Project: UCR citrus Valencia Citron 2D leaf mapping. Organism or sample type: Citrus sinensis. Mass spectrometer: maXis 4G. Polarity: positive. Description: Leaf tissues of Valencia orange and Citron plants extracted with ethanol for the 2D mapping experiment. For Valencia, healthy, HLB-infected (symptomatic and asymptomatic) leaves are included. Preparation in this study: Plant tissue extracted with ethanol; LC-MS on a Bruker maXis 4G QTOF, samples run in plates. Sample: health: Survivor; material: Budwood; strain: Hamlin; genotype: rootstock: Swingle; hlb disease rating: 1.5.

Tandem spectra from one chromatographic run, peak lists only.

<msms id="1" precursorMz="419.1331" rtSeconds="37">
<productMz>85.029 91.040 97.028 99.045 127.041 145.050 163.066 185.017 203.024 221.036 234.061 245.031 263.045 286.085 305.056 323.067 409.106 410.106</productMz>
<relInt>53 16 11 13 18 63 12 22 43 37 16 15 13 89 26 18 100 22</relInt>
</msms>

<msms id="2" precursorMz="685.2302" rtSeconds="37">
<productMz>85.027 145.054 151.040 177.002 177.064 203.025 263.043 286.083 287.100 289.081 298.962 316.979 323.063 367.108 419.133 420.655 438.001 572.158</productMz>
<relInt>20 20 14 14 17 16 19 24 16 17 14 19 14 14 100 21 16 36</relInt>
</msms>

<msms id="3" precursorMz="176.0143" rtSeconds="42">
<productMz>116.974 120.082 125.001 138.949 142.965 142.986 144.095 148.020 150.015 152.955 158.968 161.028 161.094 176.014</productMz>
<relInt>55 30 58 47 30 45 22 28 31 31 100 44 28 66</relInt>
</msms>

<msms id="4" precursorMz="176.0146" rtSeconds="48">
<productMz>92.949 138.952 141.011 141.966 156.965 158.005 158.968 159.969 161.980 162.008 169.919 170.038 173.986 176.017</productMz>
<relInt>23 20 28 25 35 70 20 40 10 14 21 32 23 100</relInt>
</msms>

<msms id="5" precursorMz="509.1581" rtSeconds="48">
<productMz>212.083 251.068 269.082 270.088 281.018 281.050 281.079 282.083 283.086 299.064 299.089 300.095 304.849 312.799 328.126 372.883 375.802 390.034</productMz>
<relInt>5 37 19 6 6 7 100 27 5 5 19 11 5 4 5 5 6 4</relInt>
</msms>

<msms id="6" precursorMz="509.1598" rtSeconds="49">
<productMz>179.022 190.059 225.078 248.068 251.074 253.003 261.008 269.080 281.081 294.971 299.030 299.091 314.092 331.889 364.788 380.830 409.116 470.798</productMz>
<relInt>6 5 14 6 32 6 7 15 100 5 6 6 7 5 6 6 5 6</relInt>
</msms>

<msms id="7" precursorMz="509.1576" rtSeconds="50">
<productMz>84.956 209.088 229.073 251.031 251.070 269.074 280.126 281.077 282.082 282.992 299.094 300.086 323.130 329.898 337.370 420.975 462.119 488.799</productMz>
<relInt>4 5 5 4 12 8 4 100 14 6 30 7 6 6 6 5 5 6</relInt>
</msms>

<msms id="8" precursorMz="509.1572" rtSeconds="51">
<productMz>201.005 229.091 251.038 251.067 252.968 269.072 281.080 281.216 282.081 299.088 302.944 336.880 389.910 415.117 429.034 463.485 468.028 476.929</productMz>
<relInt>4 7 4 30 4 10 100 5 11 40 4 5 4 4 4 4 5 4</relInt>
</msms>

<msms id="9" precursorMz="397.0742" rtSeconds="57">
<productMz>127.037 138.058 149.055 198.082 203.018 214.016 227.979 237.029 282.963 293.033 297.014 337.107 346.889 349.063 350.820 372.075 395.199 397.072</productMz>
<relInt>19 8 10 8 9 7 9 10 7 8 8 13 9 16 8 12 10 100</relInt>
</msms>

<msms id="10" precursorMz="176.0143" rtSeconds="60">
<productMz>87.955 97.011 106.996 114.971 138.948 143.919 147.045 152.955 153.955 156.180 156.960 157.953 158.002 158.977 159.003 176.014</productMz>
<relInt>19 18 27 33 36 31 15 21 19 10 40 19 47 21 17 100</relInt>
</msms>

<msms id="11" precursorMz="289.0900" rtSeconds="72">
<productMz>131.076 165.056 173.058 196.023 213.058 229.024 229.089 238.920 245.118 248.994 251.073 260.062 267.007 269.080 271.886 275.083 285.016 289.093</productMz>
<relInt>9 11 17 10 16 10 57 13 21 10 32 10 12 10 11 21 24 100</relInt>
</msms>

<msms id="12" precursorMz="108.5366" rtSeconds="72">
<productMz>77.999 87.003 96.011 96.056</productMz>
<relInt>25 100 29 22</relInt>
</msms>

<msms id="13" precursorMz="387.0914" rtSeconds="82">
<productMz>127.037 145.030 170.123 177.055 209.084 229.086 244.952 267.044 279.074 297.090 305.147 323.095 336.982 367.086 376.677 385.082 385.233 387.087</productMz>
<relInt>22 30 37 100 18 29 13 22 30 20 14 13 15 13 15 29 16 89</relInt>
</msms>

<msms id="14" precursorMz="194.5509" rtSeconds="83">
<productMz>109.062 116.964 119.021 143.028 153.014 158.997 161.038 162.021 163.024 170.039 170.972 171.024 177.009 182.059 183.044 191.025 191.055 192.049</productMz>
<relInt>9 7 9 8 16 14 13 20 8 11 11 78 14 12 20 18 9 100</relInt>
</msms>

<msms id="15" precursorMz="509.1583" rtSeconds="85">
<productMz>145.035 160.078 177.053 219.161 251.065 252.075 259.032 269.076 281.080 282.084 287.049 288.081 291.093 299.096 300.094 394.147 450.137 451.152</productMz>
<relInt>11 16 26 9 19 11 10 12 100 10 11 15 8 35 17 10 28 16</relInt>
</msms>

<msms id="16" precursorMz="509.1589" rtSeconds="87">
<productMz>167.074 177.054 200.112 209.089 249.076 251.070 252.072 269.082 281.008 281.081 282.082 299.052 299.094 303.062 347.146 443.055 450.136 464.939</productMz>
<relInt>9 49 8 10 9 51 12 15 8 100 36 13 18 10 11 18 17 9</relInt>
</msms>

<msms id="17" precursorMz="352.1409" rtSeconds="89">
<productMz>98.966 153.106 156.045 160.079 174.085 177.059 188.072 190.086 192.067 192.095 210.066 276.101 311.081 315.077 330.932 331.073 350.150 352.143</productMz>
<relInt>10 12 10 10 8 13 8 51 30 10 8 10 9 9 13 9 27 100</relInt>
</msms>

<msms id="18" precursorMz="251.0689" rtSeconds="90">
<productMz>97.028 97.968 98.974 104.104 122.026 134.998 135.078 171.069 177.056 185.044 186.936 189.015 198.040 199.930 229.045 234.961 238.078 251.071</productMz>
<relInt>9 7 9 12 6 10 9 7 28 7 7 8 8 7 7 8 9 100</relInt>
</msms>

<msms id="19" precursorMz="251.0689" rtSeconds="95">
<productMz>85.027 137.022 163.061 177.053 186.989 197.049 198.936 201.007 206.057 216.946 227.010 229.002 230.030 238.061 239.034 247.024 248.041 251.072</productMz>
<relInt>13 11 7 15 8 8 9 7 7 9 10 8 8 7 7 18 15 100</relInt>
</msms>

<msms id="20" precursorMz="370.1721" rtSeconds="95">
<productMz>127.041 131.010 145.052 153.128 158.990 177.054 178.057 201.057 249.092 257.044 259.097 327.166 346.113 352.152 354.884 355.020 355.171 368.214</productMz>
<relInt>13 13 21 100 18 85 23 12 22 14 19 27 13 12 15 12 13 12</relInt>
</msms>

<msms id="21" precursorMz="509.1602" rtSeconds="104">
<productMz>145.025 177.058 227.983 243.174 251.031 251.067 259.062 269.072 281.079 282.090 299.092 300.102 322.106 402.103 403.174 483.139 506.232 507.231</productMz>
<relInt>8 7 6 6 9 23 7 6 100 7 30 9 9 5 6 5 13 7</relInt>
</msms>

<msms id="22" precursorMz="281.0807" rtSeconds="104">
<productMz>105.035 124.090 164.088 168.071 177.052 179.212 188.032 209.036 221.078 240.037 240.187 240.278 254.123 255.060 262.071 265.099 271.043 281.081</productMz>
<relInt>10 15 17 10 12 11 16 12 19 10 16 9 14 14 9 12 9 100</relInt>
</msms>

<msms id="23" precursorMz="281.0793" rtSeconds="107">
<productMz>102.069 124.995 154.018 181.035 186.079 200.007 205.102 209.013 215.058 229.069 244.139 245.014 261.092 269.053 271.119 272.095 277.004 281.082</productMz>
<relInt>8 9 14 9 12 9 13 7 9 12 8 7 9 12 17 12 11 100</relInt>
</msms>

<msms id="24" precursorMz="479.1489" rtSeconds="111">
<productMz>127.041 154.048 169.120 181.050 189.150 193.086 207.056 218.036 229.081 240.068 251.070 252.071 265.079 269.074 335.153 342.135 363.060 410.097</productMz>
<relInt>5 4 4 6 5 8 6 5 11 5 100 8 5 21 5 4 4 4</relInt>
</msms>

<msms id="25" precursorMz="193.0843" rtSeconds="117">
<productMz>89.052 121.995 124.097 136.047 152.033 161.042 164.042 170.044 172.924 172.984 178.019 178.056 179.049 185.062 193.083</productMz>
<relInt>7 7 13 10 10 25 10 31 13 4 7 13 23 7 100</relInt>
</msms>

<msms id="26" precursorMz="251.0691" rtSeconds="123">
<productMz>85.031 120.064 120.080 146.064 157.021 166.084 167.996 185.011 185.043 188.070 195.049 199.100 206.079 221.958 233.233 234.086 234.954 251.069</productMz>
<relInt>10 11 18 12 7 8 10 7 11 17 8 7 48 7 7 11 23 100</relInt>
</msms>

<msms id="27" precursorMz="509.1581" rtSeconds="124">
<productMz>145.031 177.057 178.055 183.064 207.069 242.114 243.124 251.067 252.070 260.130 281.079 282.089 287.043 299.092 326.148 394.117 488.196 489.200</productMz>
<relInt>12 90 13 10 11 23 18 42 12 17 100 16 10 16 12 10 71 14</relInt>
</msms>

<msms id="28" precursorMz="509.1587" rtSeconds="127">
<productMz>121.032 127.038 177.055 188.074 190.086 210.092 212.068 242.119 243.123 251.069 252.072 260.129 269.079 281.080 282.088 299.088 326.141 488.189</productMz>
<relInt>8 11 39 27 8 18 11 88 17 32 9 54 12 100 15 27 15 29</relInt>
</msms>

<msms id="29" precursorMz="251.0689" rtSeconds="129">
<productMz>93.068 117.091 144.055 155.068 157.070 161.061 170.076 173.012 175.074 185.046 187.073 205.001 217.066 217.131 234.957 249.032 249.114 251.068</productMz>
<relInt>21 4 6 5 4 5 5 7 6 4 13 4 4 6 5 7 20 100</relInt>
</msms>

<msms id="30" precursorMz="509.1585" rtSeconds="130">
<productMz>177.058 181.088 187.131 188.074 242.117 243.118 251.070 260.137 269.079 281.080 282.080 283.098 299.095 326.143 394.123 417.071 489.189 507.189</productMz>
<relInt>27 9 11 26 100 18 40 20 16 98 30 10 33 11 10 11 10 17</relInt>
</msms>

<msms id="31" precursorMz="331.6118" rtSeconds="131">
<productMz>98.976 110.975 116.986 149.060 155.073 158.992 167.071 175.040 177.007 187.076 199.072 249.111 271.050 311.107 320.031 320.103 321.105 329.110</productMz>
<relInt>10 6 5 8 5 5 28 6 8 7 5 12 6 12 6 100 12 57</relInt>
</msms>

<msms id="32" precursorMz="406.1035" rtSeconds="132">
<productMz>153.016 158.998 175.075 189.008 219.021 228.034 289.991 303.082 306.035 320.103 323.065 333.072 344.022 345.107 359.048 377.058 395.064 406.105</productMz>
<relInt>11 8 9 9 10 8 9 10 8 15 8 18 10 10 9 24 13 100</relInt>
</msms>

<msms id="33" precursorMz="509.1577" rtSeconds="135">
<productMz>92.945 169.001 185.096 199.023 250.941 251.073 269.077 281.079 282.083 299.093 300.098 303.121 337.114 345.101 434.136 506.228 507.488 509.157</productMz>
<relInt>12 11 14 11 14 44 19 100 33 21 15 11 14 18 12 11 13 14</relInt>
</msms>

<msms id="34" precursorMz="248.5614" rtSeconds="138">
<productMz>116.982 124.992 135.117 143.003 151.040 152.042 153.045 161.012 187.977 202.818 203.024 204.028 221.036 231.049 237.053 245.027 245.812 246.058</productMz>
<relInt>4 10 5 16 100 8 5 34 6 5 48 6 39 6 55 10 6 30</relInt>
</msms>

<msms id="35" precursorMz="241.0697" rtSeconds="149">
<productMz>127.041 129.102 149.100 158.969 181.035 187.982 189.052 193.045 195.017 195.047 203.021 210.077 219.021 221.054 223.074 227.023 229.037 241.071</productMz>
<relInt>13 9 10 12 12 20 11 10 14 15 11 11 13 15 18 10 23 100</relInt>
</msms>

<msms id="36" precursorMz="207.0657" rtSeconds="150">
<productMz>91.053 119.048 125.992 143.999 147.043 156.970 174.992 175.042 175.071 179.051 184.971 192.051 195.058 196.047 207.068</productMz>
<relInt>7 32 7 5 12 8 22 14 6 9 22 14 9 6 100</relInt>
</msms>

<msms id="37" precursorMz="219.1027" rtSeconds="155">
<productMz>99.046 131.087 141.071 157.065 160.079 161.062 161.100 173.059 174.068 175.034 175.078 189.094 190.096 195.049 199.995 200.930 203.182 219.104</productMz>
<relInt>5 6 5 12 6 6 7 12 15 7 7 32 12 7 5 9 5 100</relInt>
</msms>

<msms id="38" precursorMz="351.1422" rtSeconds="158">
<productMz>110.972 126.999 175.040 207.037 207.061 247.133 261.064 265.139 277.047 283.053 296.070 297.188 301.066 305.084 314.108 320.090 349.146 351.146</productMz>
<relInt>6 25 7 5 11 45 9 8 7 6 9 5 6 8 7 9 12 100</relInt>
</msms>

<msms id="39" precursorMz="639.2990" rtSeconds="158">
<productMz>119.084 171.118 185.079 201.167 207.065 213.085 229.087 325.185 326.115 341.211 373.097 439.246 445.257 457.260 458.262 475.272 476.276 637.114</productMz>
<relInt>23 20 18 19 38 23 19 19 25 25 23 45 29 87 31 100 41 18</relInt>
</msms>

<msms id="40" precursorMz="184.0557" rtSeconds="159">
<productMz>97.968 113.963 133.979 134.942 137.966 141.956 142.077 142.988 148.044 150.847 152.035 159.968 161.042 167.113 170.035 172.022 173.029 179.050</productMz>
<relInt>17 29 14 11 10 26 13 12 16 13 20 100 14 10 28 12 17 46</relInt>
</msms>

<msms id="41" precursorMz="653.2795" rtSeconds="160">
<productMz>169.103 177.054 179.069 201.056 207.061 332.049 337.103 347.078 355.120 385.114 407.233 425.233 453.227 471.244 509.115 533.228 593.257 618.527</productMz>
<relInt>8 7 9 7 7 7 15 100 7 12 10 17 8 23 9 10 10 9</relInt>
</msms>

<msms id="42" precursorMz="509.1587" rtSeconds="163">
<productMz>132.053 178.059 229.087 251.068 261.038 269.080 281.078 282.084 299.092 328.091 332.057 347.080 348.085 348.140 454.123 469.490 473.199 506.669</productMz>
<relInt>8 8 12 42 9 8 100 24 32 10 23 52 18 8 8 8 8 12</relInt>
</msms>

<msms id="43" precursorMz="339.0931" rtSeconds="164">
<productMz>137.062 145.026 147.046 150.067 161.059 177.056 179.070 203.019 230.057 234.059 263.058 272.062 281.073 287.064 293.118 325.110 330.088 337.105</productMz>
<relInt>17 11 16 12 11 53 15 10 12 10 29 15 11 10 9 20 12 100</relInt>
</msms>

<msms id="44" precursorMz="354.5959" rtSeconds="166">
<productMz>98.976 112.992 153.021 177.055 201.054 219.018 237.027 252.275 261.045 303.081 304.089 325.048 325.079 334.085 335.082 343.049 343.088 344.086</productMz>
<relInt>10 9 30 8 27 13 21 10 8 38 9 9 46 39 12 13 100 11</relInt>
</msms>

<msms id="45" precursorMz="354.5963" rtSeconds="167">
<productMz>153.017 175.041 177.053 201.055 202.058 207.064 235.073 237.036 261.056 277.071 279.063 303.086 305.083 307.068 325.078 326.100 334.082 343.088</productMz>
<relInt>24 25 27 100 27 27 16 20 19 16 23 73 44 16 83 21 58 78</relInt>
</msms>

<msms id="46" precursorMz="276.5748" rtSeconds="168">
<productMz>119.051 124.991 143.002 147.045 161.014 175.039 176.041 185.015 203.025 204.035 207.066 213.045 222.048 231.052 256.061 257.074 263.041 265.066</productMz>
<relInt>14 6 12 21 14 45 8 7 29 7 100 11 27 7 44 7 13 26</relInt>
</msms>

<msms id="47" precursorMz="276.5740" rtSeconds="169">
<productMz>143.003 147.043 161.013 175.041 179.032 185.016 203.023 207.064 208.071 213.040 221.034 222.046 231.057 234.950 256.059 263.047 264.053 265.064</productMz>
<relInt>26 22 32 34 9 11 45 100 21 14 18 47 10 13 60 9 8 33</relInt>
</msms>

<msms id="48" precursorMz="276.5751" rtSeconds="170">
<productMz>124.992 143.000 161.012 164.052 175.038 203.022 205.046 207.063 213.920 216.943 221.035 222.033 234.954 245.048 252.960 256.067 257.970 266.072</productMz>
<relInt>18 14 25 13 40 16 14 100 17 13 37 22 39 14 35 27 45 37</relInt>
</msms>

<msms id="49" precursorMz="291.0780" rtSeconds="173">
<productMz>139.999 158.013 186.010 195.104 201.060 202.036 204.019 215.102 222.029 222.068 237.094 240.040 251.069 252.075 265.091 269.081 275.067 282.096</productMz>
<relInt>42 56 44 20 23 20 68 25 92 25 44 35 100 42 46 52 26 22</relInt>
</msms>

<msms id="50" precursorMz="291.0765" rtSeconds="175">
<productMz>201.007 201.054 204.015 205.091 206.069 213.057 225.144 229.081 230.088 251.069 252.075 261.059 266.064 266.740 269.078 275.071 276.039 276.087</productMz>
<relInt>16 19 24 15 23 18 21 27 17 100 19 15 21 16 36 23 15 21</relInt>
</msms>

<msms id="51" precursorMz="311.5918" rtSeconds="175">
<productMz>124.012 140.004 158.011 162.010 165.073 173.065 183.039 204.019 207.071 212.882 222.031 233.058 240.921 245.052 278.058 293.078 307.104 308.765</productMz>
<relInt>15 15 15 17 15 18 15 54 18 14 100 25 15 15 24 16 29 15</relInt>
</msms>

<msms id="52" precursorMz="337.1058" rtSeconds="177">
<productMz>149.003 171.075 177.057 178.180 187.062 207.068 209.039 249.055 260.098 261.080 268.130 275.060 294.919 304.148 311.045 316.119 317.047 337.105</productMz>
<relInt>5 6 14 6 5 10 6 8 6 6 7 6 17 6 6 5 5 100</relInt>
</msms>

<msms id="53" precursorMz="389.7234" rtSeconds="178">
<productMz>86.096 130.067 149.020 175.037 186.105 194.130 195.116 212.137 237.137 254.166 333.184 340.208 349.140 354.205 375.728 376.226 381.213 389.723</productMz>
<relInt>16 9 4 4 4 4 4 4 8 6 4 14 4 20 10 8 6 100</relInt>
</msms>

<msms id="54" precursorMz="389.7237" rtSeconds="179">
<productMz>86.097 130.065 159.089 167.119 185.107 195.110 212.133 244.110 298.166 321.193 340.202 340.710 354.211 354.710 375.723 376.235 381.211 389.724</productMz>
<relInt>10 7 4 3 4 4 3 4 5 3 11 4 5 4 11 4 7 100</relInt>
</msms>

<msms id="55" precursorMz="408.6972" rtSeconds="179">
<productMz>124.982 127.039 129.058 130.062 131.052 165.023 177.058 245.037 249.086 265.068 291.064 371.078 379.174 379.671 386.192 388.889 401.707 408.696</productMz>
<relInt>9 12 9 17 14 11 15 10 9 13 9 9 26 9 10 9 14 100</relInt>
</msms>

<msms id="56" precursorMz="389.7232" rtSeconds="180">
<productMz>159.094 163.080 185.109 225.114 229.078 237.136 254.165 279.187 340.204 340.713 341.193 346.714 349.144 351.209 371.166 375.722 376.227 389.721</productMz>
<relInt>6 5 7 6 6 10 5 6 10 5 6 4 6 7 6 13 10 100</relInt>
</msms>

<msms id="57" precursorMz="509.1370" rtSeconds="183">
<productMz>175.039 177.053 191.081 207.066 208.074 251.068 269.080 281.081 282.082 294.035 299.091 307.140 352.075 396.071 451.180 494.176 495.176 509.135</productMz>
<relInt>8 41 12 13 8 36 25 100 26 10 54 8 8 10 12 82 25 38</relInt>
</msms>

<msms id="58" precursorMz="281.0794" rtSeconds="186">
<productMz>114.950 117.069 121.101 132.086 133.082 187.092 195.006 197.991 204.980 214.104 221.029 221.071 230.078 236.078 257.022 259.092 267.073 281.083</productMz>
<relInt>10 8 16 10 10 10 11 9 12 11 18 10 8 14 9 12 9 100</relInt>
</msms>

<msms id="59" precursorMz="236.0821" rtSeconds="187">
<productMz>93.071 105.071 121.104 124.994 133.101 149.098 150.099 158.993 161.016 177.010 179.026 185.015 186.017 189.162 203.022 219.065 221.035 236.079</productMz>
<relInt>12 20 29 13 12 100 20 20 39 28 24 29 17 16 48 12 31 26</relInt>
</msms>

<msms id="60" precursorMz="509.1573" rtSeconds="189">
<productMz>119.087 149.098 177.057 189.044 251.066 259.147 269.089 281.084 294.072 299.086 300.091 301.091 325.101 328.187 345.098 347.121 348.098 393.124</productMz>
<relInt>14 12 29 12 45 11 34 100 13 39 15 17 11 14 13 11 15 13</relInt>
</msms>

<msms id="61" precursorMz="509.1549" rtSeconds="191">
<productMz>145.027 177.055 251.068 252.072 269.082 281.081 282.080 299.095 314.382 318.065 321.097 348.115 385.094 387.107 423.146 465.153 478.240 483.668</productMz>
<relInt>7 54 44 9 17 100 15 27 6 6 6 18 6 6 6 6 7 8</relInt>
</msms>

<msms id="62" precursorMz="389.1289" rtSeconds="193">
<productMz>137.099 204.053 213.056 222.065 229.090 234.071 255.075 257.084 265.086 285.086 294.092 307.092 319.098 328.106 337.104 338.114 350.138 387.189</productMz>
<relInt>16 22 30 27 14 21 18 17 55 39 41 40 17 22 100 17 14 15</relInt>
</msms>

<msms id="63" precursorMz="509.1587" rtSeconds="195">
<productMz>135.089 145.030 177.009 177.056 178.054 207.070 251.071 269.077 270.078 281.081 282.085 283.054 283.082 299.090 300.088 337.059 443.058 507.157</productMz>
<relInt>11 13 12 98 20 11 83 14 12 100 26 15 14 83 19 42 14 11</relInt>
</msms>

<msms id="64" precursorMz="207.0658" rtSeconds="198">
<productMz>79.114 105.034 119.050 125.995 129.010 131.111 143.037 144.008 147.037 154.936 157.040 165.013 175.040 179.005 179.076 184.972 195.969 207.069</productMz>
<relInt>15 15 16 11 12 6 6 11 6 8 7 8 36 9 11 16 8 100</relInt>
</msms>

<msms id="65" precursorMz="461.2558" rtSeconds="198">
<productMz>139.041 157.105 163.077 244.089 267.143 317.058 323.056 323.204 365.190 367.081 383.219 384.179 385.227 401.230 402.235 403.057 451.212 461.254</productMz>
<relInt>18 23 27 16 17 18 17 36 17 20 57 25 20 100 43 17 19 64</relInt>
</msms>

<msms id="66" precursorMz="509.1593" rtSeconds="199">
<productMz>145.028 177.055 179.072 214.026 251.070 252.074 259.105 269.079 281.079 282.081 285.101 299.092 332.076 348.077 445.129 503.093 507.177 507.219</productMz>
<relInt>22 100 13 10 63 11 11 29 94 12 16 97 12 11 11 11 20 30</relInt>
</msms>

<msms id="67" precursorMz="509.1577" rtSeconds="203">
<productMz>127.039 137.061 177.054 178.059 229.090 240.063 251.072 281.081 282.086 299.096 300.112 315.075 337.046 344.029 348.101 361.093 503.209 507.187</productMz>
<relInt>9 10 60 17 21 10 47 100 11 37 9 11 8 9 14 9 11 22</relInt>
</msms>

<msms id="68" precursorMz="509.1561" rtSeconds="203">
<productMz>137.056 177.056 178.056 211.092 215.147 248.083 251.069 269.075 281.079 281.158 282.087 299.091 300.090 330.145 348.112 432.930 506.168 507.174</productMz>
<relInt>9 31 5 6 6 5 36 7 100 5 19 28 8 6 7 6 9 15</relInt>
</msms>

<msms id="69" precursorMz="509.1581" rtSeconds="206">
<productMz>121.106 177.057 207.063 220.077 251.064 265.085 269.081 281.078 282.079 299.096 300.092 344.239 344.427 387.128 392.171 487.143 506.161 507.156</productMz>
<relInt>9 19 13 9 29 9 26 100 14 26 14 10 10 10 10 9 25 15</relInt>
</msms>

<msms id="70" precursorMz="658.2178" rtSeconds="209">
<productMz>337.101 371.158 377.164 389.164 449.167 467.173 468.180 485.184 486.193 493.168 503.198 589.194 590.203 607.209 617.200 618.196 635.204 636.206</productMz>
<relInt>10 14 8 10 8 26 7 33 9 8 8 26 8 12 19 11 100 22</relInt>
</msms>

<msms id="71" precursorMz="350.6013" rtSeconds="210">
<productMz>98.976 137.060 143.001 161.014 177.010 201.055 233.059 262.065 263.056 272.068 281.068 293.080 307.095 315.082 323.067 324.084 325.107 337.108</productMz>
<relInt>15 15 10 9 14 18 12 11 30 24 40 21 13 100 12 16 46 12</relInt>
</msms>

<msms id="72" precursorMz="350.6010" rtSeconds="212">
<productMz>150.066 158.994 221.036 264.075 272.025 272.066 278.063 279.099 281.070 282.073 293.079 315.083 323.064 324.086 325.109 330.091 341.071 349.068</productMz>
<relInt>11 9 9 14 9 27 12 9 43 8 9 100 18 25 28 18 10 13</relInt>
</msms>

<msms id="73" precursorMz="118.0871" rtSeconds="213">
<productMz>117.069 118.046 118.087 118.124</productMz>
<relInt>11 11 100 9</relInt>
</msms>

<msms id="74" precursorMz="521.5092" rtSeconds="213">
<productMz>127.041 143.089 163.045 177.052 207.060 229.088 235.059 288.035 293.135 295.160 326.090 348.987 353.073 440.095 498.496 499.004 507.503 519.170</productMz>
<relInt>29 20 17 24 44 26 26 16 26 23 17 18 27 20 100 18 78 17</relInt>
</msms>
